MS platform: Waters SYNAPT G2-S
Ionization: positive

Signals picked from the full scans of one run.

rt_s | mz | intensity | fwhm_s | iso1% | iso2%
90 | 323.161 | 3.5e3 | 12 | - | -
90 | 137.060 | 3.2e3 | 11 | - | -
90 | 257.150 | 2.9e3 | 9 | - | -
90 | 159.029 | 2.0e3 | 8 | - | -
90 | 324.157 | 1.3e3 | 8 | - | -
90 | 182.118 | 1.2e3 | 8 | - | -
90 | 162.092 | 7.4e2 | 5 | - | -
91 | 283.129 | 7.6e3 | 4 | - | -
91 | 340.186 | 6.6e3 | 4 | - | -
91 | 241.155 | 6.3e3 | 5 | - | -
91 | 309.143 | 5.9e3 | 4 | - | -
91 | 183.077 | 5.6e3 | 4 | - | -
91 | 268.165 | 4.9e3 | 8 | - | -
91 | 313.140 | 4.8e3 | 5 | 17 | -
91 | 326.171 | 4.5e3 | 4 | - | -
91 | 124.076 | 4.1e3 | 4 | - | -
91 | 272.125 | 3.1e3 | 7 | - | -
91 | 294.181 | 2.7e3 | 13 | - | -
91 | 249.124 | 2.5e3 | 5 | - | -
91 | 138.092 | 2.4e3 | 5 | - | -
91 | 240.087 | 2.4e3 | 5 | - | -
91 | 338.172 | 2.2e3 | 8 | - | -
91 | 298.175 | 1.4e3 | 14 | - | -
91 | 353.137 | 1.2e3 | 9 | - | -
91 | 179.118 | 1.1e3 | 5 | - | -
91 | 234.113 | 8.4e2 | 8 | - | -
91 | 252.122 | 7.6e2 | 14 | - | -
91 | 367.108 | 6.1e2 | 10 | - | -
92 | 474.174 | 6.8e3 | 6 | - | -
92 | 251.139 | 6.5e3 | 7 | - | -
92 | 198.113 | 6.0e3 | 4 | - | -
92 | 170.082 | 5.8e3 | 5 | - | -
92 | 383.094 | 5.6e3 | 6 | - | -
92 | 295.127 | 5.3e3 | 5 | - | -
92 | 336.155 | 5.1e3 | 4 | - | -
92 | 301.139 | 3.6e3 | 6 | - | -
92 | 193.098 | 3.0e3 | 4 | - | -
92 | 167.118 | 2.8e3 | 4 | - | -
92 | 239.139 | 2.6e3 | 8 | - | -
92 | 165.102 | 2.6e3 | 9 | - | -
92 | 317.128 | 2.4e3 | 7 | - | -
92 | 321.076 | 2.2e3 | 7 | - | -
92 | 222.076 | 2.1e3 | 16 | - | -
92 | 194.081 | 2.0e3 | 13 | - | -
92 | 264.086 | 1.9e3 | 4 | - | -
92 | 220.097 | 1.7e3 | 10 | - | -
92 | 241.118 | 1.5e3 | 16 | - | -
92 | 139.087 | 1.5e3 | 8 | - | -
92 | 153.055 | 1.5e3 | 12 | - | -
92 | 275.071 | 1.1e3 | 13 | - | -
92 | 216.123 | 1.0e3 | 6 | - | -
93 | 151.087 | 5.5e3 | 7 | - | -
93 | 154.087 | 4.2e3 | 5 | - | -
93 | 207.113 | 4.2e3 | 4 | - | -
93 | 282.181 | 3.8e3 | 6 | - | -
93 | 295.165 | 3.6e3 | 5 | - | -
93 | 296.161 | 3.4e3 | 5 | - | -
93 | 331.149 | 3.2e3 | 5 | - | -
93 | 329.171 | 2.7e3 | 6 | - | -
93 | 148.112 | 2.4e3 | 4 | - | -
93 | 291.135 | 2.2e3 | 5 | - | -
93 | 255.084 | 2.2e3 | 10 | - | -
93 | 282.148 | 1.7e3 | 12 | - | -
93 | 268.081 | 1.5e3 | 7 | - | -
93 | 292.084 | 1.2e3 | 10 | - | -
93 | 294.135 | 1.1e3 | 9 | - | -
93 | 356.133 | 9.6e2 | 7 | - | -
93 | 250.071 | 9.3e2 | 12 | - | -
93 | 116.977 | 6.2e2 | 10 | - | -
94 | 315.155 | 3.9e3 | 4 | - | -
94 | 136.040 | 3.4e3 | 7 | - | -
94 | 238.108 | 3.2e3 | 5 | - | -
94 | 263.140 | 3.0e3 | 4 | - | -
94 | 174.092 | 2.3e3 | 5 | - | -
94 | 179.082 | 2.1e3 | 4 | - | -
94 | 227.091 | 1.9e3 | 20 | - | -
94 | 234.077 | 1.6e3 | 9 | - | -
94 | 398.144 | 1.6e3 | 5 | - | -
94 | 218.046 | 1.5e3 | 8 | - | -
94 | 299.106 | 1.3e3 | 11 | - | -
94 | 353.147 | 1.3e3 | 4 | - | -
94 | 287.123 | 9.7e2 | 6 | - | -
95 | 195.113 | 6.2e3 | 7 | - | -
95 | 245.150 | 5.0e3 | 4 | - | -
95 | 151.123 | 4.5e3 | 4 | - | -
95 | 176.071 | 3.6e3 | 8 | - | -
95 | 369.081 | 3.4e3 | 7 | - | -
95 | 349.140 | 2.9e3 | 4 | - | -
95 | 176.107 | 2.8e3 | 5 | - | -
95 | 193.050 | 2.1e3 | 4 | - | -
95 | 222.113 | 2.0e3 | 8 | - | -
95 | 151.075 | 1.9e3 | 12 | - | -
95 | 304.049 | 1.8e3 | 9 | - | -
95 | 130.008 | 7.6e2 | 11 | - | -
96 | 174.058 | 6.8e3 | 6 | - | -
96 | 306.145 | 5.3e3 | 6 | - | -
96 | 224.128 | 5.1e3 | 5 | - | -
96 | 177.055 | 4.7e3 | 5 | - | -
96 | 251.103 | 3.5e3 | 6 | - | -
96 | 277.155 | 3.4e3 | 4 | - | -
96 | 186.112 | 3.2e3 | 6 | - | -
96 | 229.119 | 2.9e3 | 11 | - | -
96 | 348.069 | 2.8e3 | 7 | - | -
96 | 335.167 | 2.5e3 | 3 | - | -
96 | 195.065 | 2.3e3 | 6 | - | -
96 | 312.158 | 2.3e3 | 10 | - | -
96 | 171.113 | 2.2e3 | 9 | - | -
96 | 223.060 | 2.0e3 | 6 | - | -
96 | 178.123 | 2.0e3 | 4 | - | -
96 | 269.112 | 1.9e3 | 4 | - | -
96 | 243.083 | 1.8e3 | 3 | - | -
96 | 173.082 | 1.6e3 | 8 | - | -
96 | 333.148 | 1.5e3 | 6 | - | -
96 | 228.124 | 1.4e3 | 12 | - | -
96 | 292.121 | 1.2e3 | 9 | - | -
96 | 379.150 | 1.0e3 | 4 | - | -
96 | 212.128 | 9.2e2 | 19 | - | -
97 | 286.140 | 7.2e3 | 5 | - | -
97 | 213.123 | 7.0e3 | 5 | - | -
97 | 385.074 | 6.8e3 | 8 | - | -
97 | 347.131 | 6.7e3 | 8 | - | -
97 | 179.071 | 6.5e3 | 6 | - | -
97 | 132.102 | 5.5e3 | 6 | - | -
97 | 250.144 | 5.1e3 | 5 | - | -
97 | 197.092 | 4.8e3 | 7 | - | -
97 | 240.134 | 4.6e3 | 5 | - | -
97 | 206.118 | 4.5e3 | 5 | - | -
97 | 277.118 | 3.6e3 | 6 | - | -
97 | 261.145 | 3.3e3 | 8 | - | -
97 | 283.167 | 3.1e3 | 7 | - | -
97 | 223.144 | 2.8e3 | 8 | - | -
97 | 164.107 | 2.7e3 | 6 | - | -
97 | 165.093 | 2.7e3 | 6 | - | -
97 | 241.106 | 2.6e3 | 6 | - | -
97 | 197.081 | 2.6e3 | 9 | - | -
97 | 162.092 | 2.0e3 | 6 | - | -
97 | 141.055 | 2.0e3 | 7 | - | -
97 | 266.139 | 1.7e3 | 7 | - | -
97 | 339.155 | 1.6e3 | 11 | - | -
97 | 339.069 | 1.6e3 | 5 | - | -
97 | 181.134 | 1.4e3 | 15 | - | -
97 | 317.115 | 1.2e3 | 8 | - | -
97 | 290.069 | 1.2e3 | 8 | - | -
97 | 247.075 | 1.2e3 | 7 | - | -
97 | 183.101 | 1.0e3 | 11 | - | -
97 | 187.108 | 1.0e3 | 8 | - | -
97 | 145.065 | 9.9e2 | 26 | - | -
97 | 246.078 | 5.8e2 | 7 | - | -
99 | 240.123 | 7.4e3 | 5 | - | -
99 | 313.139 | 6.9e3 | 6 | - | -
99 | 144.081 | 5.9e3 | 5 | - | -
99 | 205.097 | 5.1e3 | 5 | - | -
99 | 118.065 | 5.0e3 | 5 | - | -
99 | 226.069 | 3.9e3 | 5 | - | -
99 | 163.039 | 3.8e3 | 6 | - | -
99 | 130.050 | 3.2e3 | 10 | - | -
99 | 225.076 | 3.0e3 | 9 | - | -
99 | 198.124 | 2.7e3 | 7 | - | -
99 | 318.166 | 2.5e3 | 5 | - | -
99 | 258.079 | 2.5e3 | 9 | - | -
99 | 301.176 | 2.1e3 | 9 | - | -
99 | 221.128 | 2.0e3 | 8 | - | -
99 | 187.073 | 1.8e3 | 5 | - | -
99 | 422.202 | 1.7e3 | 5 | - | -
99 | 132.081 | 1.2e3 | 8 | - | -
99 | 379.064 | 1.1e3 | 7 | - | -
100 | 265.118 | 6.3e3 | 5 | - | -
100 | 155.071 | 5.1e3 | 5 | - | -
100 | 198.077 | 5.0e3 | 8 | - | -
100 | 148.112 | 4.2e3 | 7 | - | -
100 | 133.087 | 3.8e3 | 6 | - | -
100 | 357.212 | 3.3e3 | 7 | - | -
100 | 123.044 | 3.1e3 | 6 | - | -
100 | 211.144 | 2.9e3 | 5 | - | -
100 | 219.114 | 2.9e3 | 5 | - | -
100 | 134.060 | 2.7e3 | 6 | - | -
100 | 247.108 | 2.7e3 | 6 | - | -
100 | 255.065 | 2.2e3 | 3 | - | -
100 | 158.060 | 1.5e3 | 8 | - | -
100 | 321.145 | 1.4e3 | 12 | - | -
100 | 290.105 | 1.2e3 | 12 | - | -
100 | 303.098 | 1.2e3 | 9 | - | -
100 | 310.146 | 1.1e3 | 5 | - | -
100 | 217.097 | 1.1e3 | 9 | - | -
100 | 237.073 | 7.5e2 | 7 | - | -
101 | 127.039 | 5.8e3 | 4 | - | -
101 | 152.071 | 5.4e3 | 4 | - | -
101 | 198.113 | 4.1e3 | 4 | - | -
101 | 110.060 | 3.5e3 | 6 | - | -
101 | 262.110 | 2.7e3 | 4 | - | -
101 | 191.118 | 1.5e3 | 8 | - | -
101 | 148.041 | 1.0e3 | 8 | - | -
102 | 271.060 | 6.7e3 | 4 | - | -
102 | 244.155 | 6.3e3 | 6 | - | -
102 | 447.093 | 6.2e3 | 4 | - | -
102 | 124.040 | 4.5e3 | 9 | - | -
102 | 426.198 | 3.7e3 | 4 | - | -
102 | 206.081 | 2.2e3 | 4 | - | -
102 | 623.125 | 1.8e3 | 4 | - | -
102 | 401.183 | 1.2e3 | 7 | - | -
